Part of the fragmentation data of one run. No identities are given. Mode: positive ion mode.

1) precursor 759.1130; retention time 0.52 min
121.0639 | 29;
138.0903 | 42;
139.0946 | 3;
475.9949 | 2;
477.9910 | 2;
540.0077 | 4;
622.0288 | 100;
623.0318 | 16;
624.0341 | 3

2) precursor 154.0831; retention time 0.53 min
82.8759 | 15;
84.0429 | 16;
92.0496 | 14;
110.0351 | 39;
111.0368 | 18;
128.0423 | 13;
136.0132 | 100;
154.0831 | 99

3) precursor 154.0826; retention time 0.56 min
95.0607 | 14;
99.0027 | 9;
110.0332 | 74;
134.9426 | 12;
136.0164 | 27;
137.0226 | 15;
137.0397 | 14;
154.0855 | 100

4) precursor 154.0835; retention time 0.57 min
95.0573 | 6;
110.0313 | 9;
111.0372 | 7;
112.0739 | 4;
128.0351 | 8;
136.0132 | 21;
136.0895 | 7;
137.0127 | 11;
149.9652 | 5;
154.0836 | 100

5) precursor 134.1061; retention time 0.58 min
86.0955 | 35;
87.0986 | 100;
88.0976 | 3;
132.0997 | 3;
134.1076 | 5

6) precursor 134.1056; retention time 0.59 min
86.0954 | 30;
87.0988 | 100;
88.1035 | 3;
132.0996 | 3;
134.1057 | 8

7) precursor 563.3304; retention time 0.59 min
117.9867 | 6;
132.0998 | 10;
153.0224 | 6;
170.0589 | 9;
188.0583 | 24;
204.0576 | 6;
206.0302 | 8;
206.0691 | 13;
207.0646 | 8;
225.0831 | 6;
228.0684 | 8;
239.2336 | 7;
287.1180 | 7;
298.9512 | 6;
300.0510 | 7;
301.1137 | 6;
301.1460 | 37;
302.1341 | 12;
306.1313 | 7;
310.1470 | 14;
317.1078 | 6;
319.1534 | 83;
320.1605 | 28;
337.1635 | 54;
338.1662 | 11;
366.6843 | 28;
370.1856 | 7;
432.2405 | 100;
432.3840 | 9;
432.6633 | 8;
433.1852 | 8;
433.2432 | 38;
434.2430 | 11;
443.0752 | 7;
450.2640 | 7;
488.2220 | 8

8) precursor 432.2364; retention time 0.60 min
132.1013 | 6;
133.0985 | 3;
149.0244 | 3;
158.0503 | 4;
170.0451 | 3;
171.0329 | 5;
176.0650 | 3;
180.0514 | 3;
188.0611 | 13;
206.0367 | 3;
206.0691 | 17;
207.0679 | 3;
208.9926 | 4;
212.1237 | 3;
214.1055 | 5;
224.0763 | 15;
225.1859 | 2;
281.1732 | 3;
301.1407 | 10;
302.1373 | 5;
303.0562 | 3;
310.1461 | 4;
317.0887 | 2;
319.1544 | 100;
320.1551 | 15;
321.1140 | 3;
321.1568 | 8;
322.0640 | 4;
337.0947 | 3;
337.1642 | 77;
338.1560 | 2;
367.9726 | 4;
368.0186 | 3;
387.1998 | 3;
423.1165 | 3;
432.2411 | 30

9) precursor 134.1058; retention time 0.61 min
86.0954 | 32;
87.0987 | 100;
88.1026 | 4;
132.1000 | 5;
134.1060 | 8

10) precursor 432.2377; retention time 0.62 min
116.0724 | 4;
132.0980 | 7;
138.0213 | 4;
138.0929 | 4;
140.0359 | 4;
147.9928 | 3;
155.0557 | 4;
158.0544 | 4;
160.0674 | 3;
173.0764 | 3;
188.0585 | 15;
189.0436 | 9;
189.0891 | 5;
206.0113 | 3;
206.0333 | 5;
206.0686 | 13;
207.0583 | 3;
210.0593 | 4;
223.0977 | 4;
224.0815 | 28;
242.0922 | 4;
273.1471 | 3;
274.1494 | 5;
285.1047 | 4;
301.1485 | 10;
302.1298 | 3;
302.1627 | 4;
310.1606 | 12;
319.1536 | 100;
320.1643 | 16;
336.7018 | 3;
337.1687 | 53;
338.1652 | 23;
339.1364 | 6;
361.1199 | 3;
432.2423 | 22

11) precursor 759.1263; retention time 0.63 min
121.0638 | 22;
138.0906 | 48;
139.0943 | 7;
475.9959 | 2;
477.9896 | 2;
540.0035 | 5;
558.0165 | 2;
622.0289 | 100;
623.0312 | 15;
624.0343 | 3

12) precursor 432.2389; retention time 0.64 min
86.0854 | 4;
100.0749 | 3;
117.9859 | 5;
124.0421 | 5;
132.1008 | 19;
158.0492 | 3;
160.0632 | 6;
170.0442 | 3;
171.0560 | 4;
178.0781 | 3;
187.0371 | 4;
188.0539 | 6;
189.0432 | 11;
206.0697 | 15;
207.0524 | 16;
224.0779 | 12;
258.0390 | 5;
274.1319 | 3;
281.0475 | 3;
291.1522 | 3;
300.1130 | 5;
301.1442 | 11;
302.1328 | 5;
302.1570 | 9;
304.1468 | 4;
309.0927 | 3;
310.1476 | 7;
319.0229 | 4;
319.1533 | 100;
320.1619 | 12;
321.1458 | 9;
337.1655 | 57;
338.1350 | 3;
361.1607 | 5;
389.0292 | 4;
395.1679 | 3

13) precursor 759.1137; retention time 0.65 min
121.0637 | 29;
122.0675 | 3;
138.0906 | 44;
139.0943 | 4;
393.9711 | 2;
540.0043 | 4;
622.0289 | 100;
623.0306 | 14

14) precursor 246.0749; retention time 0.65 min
84.0466 | 4;
88.0385 | 2;
101.0090 | 4;
125.0044 | 4;
126.0110 | 100;
127.0088 | 6;
128.0096 | 2;
144.0220 | 31;
144.1064 | 3;
146.0161 | 3;
147.1155 | 4;
152.0279 | 2;
155.0001 | 3;
181.0878 | 3;
195.0332 | 3;
198.0283 | 9;
198.9840 | 3;
227.0623 | 11;
227.0959 | 4;
228.1122 | 2;
228.1279 | 3;
229.1155 | 16;
231.7764 | 3

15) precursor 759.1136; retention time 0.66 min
121.0639 | 30;
122.0669 | 2;
138.0906 | 40;
139.0938 | 3;
331.9520 | 2;
393.9696 | 2;
477.9905 | 2;
540.0081 | 6;
558.0176 | 2;
622.0289 | 100;
623.0323 | 16

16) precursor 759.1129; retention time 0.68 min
121.0639 | 30;
122.0674 | 3;
138.0906 | 42;
139.0941 | 4;
475.9922 | 2;
477.9888 | 3;
540.0052 | 7;
558.0142 | 3;
622.0290 | 100;
623.0311 | 15;
624.0362 | 2

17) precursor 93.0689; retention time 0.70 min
77.0384 | 6;
91.0525 | 32;
93.0684 | 100

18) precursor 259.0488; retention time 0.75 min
125.0019 | 8;
126.0114 | 100;
127.0114 | 7;
129.1030 | 2;
140.9980 | 4;
144.0222 | 19;
152.0803 | 2;
156.0206 | 9;
198.0874 | 25;
199.0900 | 4;
202.0205 | 3;
215.1119 | 7;
259.0482 | 84

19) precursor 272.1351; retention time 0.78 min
83.0815 | 5;
86.0964 | 5;
94.0647 | 5;
122.0221 | 5;
126.0427 | 4;
126.0683 | 13;
130.0492 | 4;
132.1064 | 7;
138.0981 | 5;
142.0922 | 9;
144.0606 | 6;
145.1315 | 5;
152.9874 | 4;
163.0321 | 6;
166.0996 | 36;
167.0935 | 7;
169.0999 | 10;
173.0892 | 5;
185.9247 | 4;
186.1225 | 6;
187.1259 | 10;
195.0942 | 4;
206.0587 | 6;
211.0142 | 6;
211.1088 | 5;
212.1014 | 100;
213.1038 | 18;
226.0808 | 4;
228.1271 | 5;
229.1315 | 24;
249.1027 | 7;
249.9734 | 8;
252.1267 | 6;
253.0710 | 4;
255.1529 | 6;
272.1357 | 82

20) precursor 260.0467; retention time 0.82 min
84.9617 | 3;
86.0924 | 2;
91.8978 | 2;
98.9999 | 3;
117.0109 | 2;
120.0819 | 3;
125.0025 | 13;
126.0111 | 100;
127.0157 | 9;
128.0072 | 7;
129.1005 | 2;
140.9968 | 4;
143.1128 | 3;
144.0204 | 22;
145.0199 | 3;
156.0218 | 9;
157.0976 | 2;
158.0148 | 2;
197.1589 | 2;
202.0259 | 4;
235.9982 | 3;
241.0401 | 2;
243.0598 | 4;
258.2732 | 2;
260.0481 | 3

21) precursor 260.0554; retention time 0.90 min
75.0275 | 2;
98.9991 | 3;
125.0032 | 16;
126.0118 | 100;
127.0151 | 8;
128.0071 | 5;
140.9983 | 5;
144.0222 | 23;
156.0238 | 11;
203.0392 | 3;
215.0070 | 2;
241.0402 | 3;
260.0543 | 13

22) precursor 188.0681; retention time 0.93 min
84.0810 | 17;
86.0579 | 10;
86.0946 | 39;
114.1001 | 14;
118.9403 | 11;
123.9504 | 17;
125.0550 | 19;
127.1210 | 12;
127.9991 | 11;
128.1053 | 66;
128.9514 | 14;
130.9656 | 13;
136.9488 | 9;
144.0002 | 14;
145.1314 | 27;
163.9393 | 60;
170.1308 | 77;
171.1361 | 19;
181.9474 | 12;
188.0700 | 100

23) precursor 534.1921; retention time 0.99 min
103.0514 | 5;
117.0890 | 5;
120.0800 | 8;
150.0901 | 5;
164.9994 | 7;
166.0856 | 15;
178.0536 | 29;
188.0669 | 7;
194.0488 | 7;
196.0636 | 6;
204.0127 | 5;
204.0386 | 6;
208.0275 | 5;
222.0441 | 5;
240.0525 | 29;
320.0292 | 6;
339.9843 | 5;
345.0381 | 6;
351.1081 | 5;
361.9769 | 4;
369.0640 | 4;
369.1098 | 100;
370.1127 | 12;
376.0944 | 5;
386.8706 | 10;
387.1172 | 23;
387.3437 | 6;
391.1172 | 5;
392.0735 | 5;
431.1268 | 4;
435.9585 | 5;
471.0224 | 5;
505.0569 | 5;
515.0365 | 6;
523.0408 | 5;
532.2460 | 8

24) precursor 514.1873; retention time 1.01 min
120.0813 | 70;
166.0857 | 100;
167.0902 | 9;
168.0909 | 9;
176.0357 | 7;
177.0612 | 9;
178.0498 | 27;
184.0184 | 7;
197.0737 | 10;
202.0418 | 26;
210.0462 | 9;
214.0659 | 8;
220.0481 | 15;
222.0416 | 29;
233.9867 | 6;
238.0622 | 5;
240.0478 | 22;
270.1318 | 6;
278.0511 | 7;
314.9607 | 9;
331.1660 | 9;
344.9894 | 8;
347.0882 | 8;
349.1071 | 39;
352.9808 | 7;
369.1077 | 12;
371.1402 | 10;
387.0642 | 7;
387.1256 | 6;
388.1173 | 7;
422.0485 | 6

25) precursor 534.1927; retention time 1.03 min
120.0799 | 14;
147.0110 | 6;
160.0408 | 5;
163.0394 | 5;
166.0822 | 13;
168.0692 | 9;
177.0381 | 5;
178.0560 | 14;
188.0692 | 21;
189.0792 | 5;
196.0713 | 7;
210.0433 | 6;
221.1485 | 6;
222.0404 | 9;
223.0133 | 6;
225.0178 | 5;
225.0586 | 5;
233.1461 | 5;
240.0533 | 26;
241.0620 | 5;
244.0344 | 5;
331.1582 | 5;
344.9840 | 6;
351.1511 | 7;
366.0746 | 16;
367.7111 | 6;
369.1111 | 100;
370.1182 | 20;
371.0919 | 10;
373.1015 | 7;
387.1238 | 62;
388.1205 | 17;
391.0916 | 16;
413.1415 | 10;
470.1558 | 5;
472.1398 | 6

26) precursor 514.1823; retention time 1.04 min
120.0798 | 40;
121.0820 | 9;
140.0370 | 4;
142.0180 | 6;
149.0583 | 11;
150.0607 | 5;
158.0314 | 7;
160.0447 | 5;
161.0454 | 3;
166.0498 | 6;
166.0856 | 100;
167.0883 | 15;
168.0919 | 5;
174.0442 | 4;
176.0399 | 7;
178.0530 | 5;
179.0590 | 5;
183.0325 | 4;
183.9711 | 7;
202.0360 | 6;
204.0356 | 8;
220.0517 | 4;
222.0429 | 19;
240.0493 | 15;
241.0581 | 4;
254.2522 | 5;
270.0890 | 5;
310.9306 | 6;
331.1747 | 11;
349.1034 | 16;
369.1147 | 67;
369.3453 | 4;
370.1081 | 9;
381.1264 | 8;
387.0790 | 4;
387.1295 | 27

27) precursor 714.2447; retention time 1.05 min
166.0858 | 25;
167.0835 | 20;
175.0069 | 16;
176.0133 | 11;
188.0687 | 100;
210.0479 | 14;
219.0181 | 11;
220.0036 | 11;
238.0283 | 14;
244.0201 | 10;
260.0056 | 10;
319.1154 | 9;
321.2169 | 10;
340.0828 | 19;
381.1146 | 9;
385.0820 | 59;
386.0826 | 11;
408.1031 | 8;
469.1079 | 12;
508.5187 | 9;
522.6703 | 9;
539.0763 | 8;
547.1805 | 9;
549.1496 | 23;
550.1610 | 22;
557.1207 | 10;
558.1530 | 17;
572.1497 | 17;
573.1376 | 12;
574.1220 | 10;
578.1574 | 17;
580.1659 | 10;
584.1752 | 9;
594.1088 | 8;
602.1650 | 9;
704.1602 | 13

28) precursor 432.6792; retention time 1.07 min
75.0360 | 14;
120.0795 | 33;
129.1003 | 10;
141.0950 | 8;
142.9138 | 8;
153.0347 | 9;
159.0578 | 11;
164.9748 | 10;
166.0151 | 18;
166.0853 | 100;
167.0863 | 8;
169.0942 | 18;
178.0589 | 10;
182.1280 | 10;
204.1319 | 13;
223.0549 | 9;
238.0097 | 12;
240.0508 | 19;
249.0827 | 12;
257.1946 | 20;
272.1445 | 9;
340.0637 | 8;
340.0942 | 14;
353.2982 | 11;
369.1055 | 30;
369.1525 | 10;
370.1085 | 16;
385.0753 | 10;
386.0857 | 18;
387.0919 | 20;
388.1163 | 18;
391.0902 | 10;
409.2285 | 11;
416.1786 | 10;
422.5029 | 10;
429.8457 | 12

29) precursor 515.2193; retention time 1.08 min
120.0781 | 16;
149.0625 | 4;
166.0860 | 100;
166.8075 | 3;
176.0303 | 3;
178.0447 | 4;
193.0189 | 5;
204.0307 | 11;
220.0480 | 7;
222.0457 | 18;
240.0522 | 7;
241.0557 | 3;
281.9615 | 4;
308.1080 | 3;
310.9902 | 4;
335.1248 | 3;
349.1070 | 5;
351.1054 | 4;
352.1017 | 3;
359.2450 | 3;
369.1075 | 70;
370.1148 | 8;
371.1230 | 2;
383.0957 | 3;
387.1209 | 35;
388.1107 | 3;
388.1378 | 4;
389.1190 | 3;
389.1404 | 4;
407.9154 | 4;
410.1324 | 3;
424.0835 | 3;
464.0896 | 3;
489.0853 | 3;
491.8106 | 4

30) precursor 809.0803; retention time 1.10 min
166.0836 | 11;
175.0068 | 7;
188.0654 | 100;
189.1012 | 6;
204.0395 | 10;
269.2125 | 10;
352.1088 | 6;
369.1194 | 8;
376.0495 | 8;
393.0289 | 6;
405.0755 | 7;
409.0634 | 8;
417.4597 | 8;
419.9412 | 8;
425.0856 | 10;
445.0537 | 6;
465.8634 | 8;
480.0372 | 9;
482.1367 | 11;
499.1106 | 10;
515.0740 | 8;
545.1085 | 6;
570.5706 | 10;
578.1719 | 15;
592.1284 | 9;
622.0343 | 17;
629.0560 | 10;
635.1242 | 9;
644.0141 | 99;
645.0049 | 10;
645.0532 | 6;
645.1397 | 6;
717.1331 | 6;
740.0148 | 8;
765.1978 | 7;
766.2244 | 8

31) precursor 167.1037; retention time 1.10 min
103.0533 | 3;
120.0799 | 100;
121.0830 | 13;
131.0482 | 3;
149.0587 | 4

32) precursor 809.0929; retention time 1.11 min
166.0612 | 8;
188.0695 | 54;
189.0739 | 17;
207.0745 | 9;
210.0494 | 14;
240.0544 | 9;
318.0250 | 8;
335.0208 | 7;
341.9608 | 5;
352.0090 | 6;
353.1496 | 11;
382.0356 | 6;
385.0990 | 8;
448.0040 | 6;
460.0223 | 5;
477.1171 | 7;
480.1405 | 11;
482.0773 | 9;
488.1611 | 11;
489.0679 | 5;
519.0747 | 7;
520.0856 | 10;
561.1068 | 6;
562.0016 | 6;
602.0089 | 6;
622.0172 | 14;
633.5789 | 8;
643.9477 | 6;
644.0096 | 100;
645.0210 | 20;
645.0704 | 8;
653.0109 | 7;
677.9948 | 7;
724.0082 | 9;
750.3132 | 5;
774.1749 | 6

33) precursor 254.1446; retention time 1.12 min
81.0669 | 3;
83.0858 | 3;
114.0559 | 2;
120.0843 | 4;
124.8374 | 2;
125.0699 | 17;
126.0729 | 5;
150.0102 | 3;
153.0691 | 2;
154.0688 | 2;
167.1163 | 31;
177.1063 | 2;
192.1198 | 2;
194.1248 | 2;
195.1126 | 100;
196.1140 | 14;
199.0808 | 3;
212.1338 | 2;
215.0266 | 2;
237.0638 | 3;
237.1322 | 11;
238.1381 | 2;
239.1431 | 2;
243.0130 | 3;
244.0202 | 2

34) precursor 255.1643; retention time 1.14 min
125.0688 | 2;
141.1077 | 2;
166.1270 | 2;
167.1181 | 18;
194.1266 | 3;
195.1123 | 100;
196.1135 | 14;
206.0971 | 2;
237.0741 | 3;
250.9353 | 3

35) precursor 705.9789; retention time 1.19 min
84.0836 | 9;
195.0047 | 5;
221.1789 | 8;
349.0331 | 7;
353.9523 | 5;
373.9561 | 7;
392.8012 | 7;
456.8384 | 7;
456.9290 | 5;
498.0188 | 5;
538.0024 | 5;
551.9573 | 6;
575.2368 | 4;
582.5357 | 6;
602.0226 | 32;
603.0312 | 9;
606.3162 | 4;
614.1731 | 5;
622.0324 | 7;
623.9583 | 5;
629.1094 | 6;
643.8157 | 9;
644.0115 | 100;
645.0287 | 16;
646.0209 | 6;
656.7269 | 5;
657.9781 | 4;
665.9612 | 4;
677.9813 | 5;
685.1000 | 6;
705.9877 | 85

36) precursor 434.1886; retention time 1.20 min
100.0736 | 7;
123.1149 | 7;
127.0892 | 16;
151.0723 | 7;
157.1283 | 10;
169.1003 | 26;
170.0930 | 7;
201.0718 | 6;
225.0098 | 9;
236.0684 | 10;
240.1726 | 10;
244.1070 | 9;
244.2185 | 11;
255.1611 | 5;
261.9440 | 8;
266.1011 | 14;
272.1436 | 6;
323.1234 | 8;
323.1534 | 11;
324.1492 | 7;
325.1561 | 7;
341.1885 | 8;
389.1572 | 7;
392.1890 | 14;
393.4330 | 12;
398.1291 | 5;
407.2082 | 8;
408.2194 | 5;
409.1146 | 5;
416.1822 | 8;
418.0677 | 5;
432.2219 | 10;
434.1914 | 100

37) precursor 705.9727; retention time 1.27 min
84.9556 | 6;
265.9432 | 4;
282.9991 | 6;
351.0150 | 7;
387.0239 | 6;
392.9688 | 6;
484.3308 | 6;
487.9850 | 8;
498.0027 | 6;
510.9807 | 6;
518.0197 | 7;
519.9187 | 4;
538.0015 | 4;
575.9693 | 6;
581.9962 | 9;
583.0150 | 4;
597.9647 | 6;
601.8950 | 6;
602.0228 | 19;
603.9431 | 5;
612.1984 | 4;
622.0414 | 8;
640.0019 | 6;
644.0098 | 100;
645.0291 | 6;
645.8024 | 6;
648.8066 | 4;
656.3599 | 9;
664.7563 | 5;
685.9826 | 8;
686.9605 | 4;
698.9320 | 5;
701.9409 | 8;
705.9756 | 67

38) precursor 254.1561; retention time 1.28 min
125.0691 | 11;
154.0731 | 3;
167.1162 | 18;
194.1270 | 5;
195.1131 | 100;
196.1135 | 15;
212.1384 | 4;
213.9270 | 2;
237.0587 | 2

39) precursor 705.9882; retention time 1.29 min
86.0938 | 12;
135.0091 | 10;
242.9332 | 13;
289.9394 | 5;
290.9286 | 12;
306.9307 | 7;
316.9469 | 10;
350.0102 | 8;
371.9655 | 10;
373.9606 | 6;
384.0080 | 7;
411.9077 | 7;
486.9771 | 7;
487.9421 | 8;
495.9355 | 8;
517.9934 | 6;
538.0078 | 7;
582.0191 | 6;
587.8789 | 7;
601.8770 | 5;
602.0208 | 16;
615.4802 | 6;
617.9763 | 9;
644.0065 | 100;
645.0067 | 10;
653.9968 | 7;
669.1868 | 6;
677.9659 | 9;
683.9836 | 7;
703.2803 | 7

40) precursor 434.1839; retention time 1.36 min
75.0889 | 49;
144.0444 | 42;
155.1141 | 47;
158.0743 | 42;
168.0839 | 60;
177.1573 | 53;
198.1184 | 60;
200.1022 | 44;
201.0456 | 47;
215.1276 | 60;
218.0951 | 51;
226.0958 | 51;
240.1757 | 49;
246.8737 | 63;
257.1973 | 100;
260.8970 | 56;
281.1473 | 42;
289.1662 | 40;
304.1103 | 53;
323.1454 | 42;
332.1012 | 47;
342.1463 | 56;
374.1727 | 47;
386.7664 | 49;
392.1792 | 91;
400.0075 | 58;
415.9820 | 56;
416.1721 | 77;
417.1555 | 47

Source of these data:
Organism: Homo sapiens
Acquired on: maXis impact HD
Study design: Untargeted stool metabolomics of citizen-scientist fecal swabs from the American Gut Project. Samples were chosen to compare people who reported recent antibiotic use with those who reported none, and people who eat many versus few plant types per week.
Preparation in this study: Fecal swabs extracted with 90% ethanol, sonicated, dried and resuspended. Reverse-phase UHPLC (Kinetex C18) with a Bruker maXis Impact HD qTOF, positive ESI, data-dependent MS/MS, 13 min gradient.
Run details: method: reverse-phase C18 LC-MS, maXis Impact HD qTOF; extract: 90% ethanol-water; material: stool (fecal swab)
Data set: American Gut Phase 1 - Metabolomics
Tags: human, stool, fecal, metabolome
MassIVE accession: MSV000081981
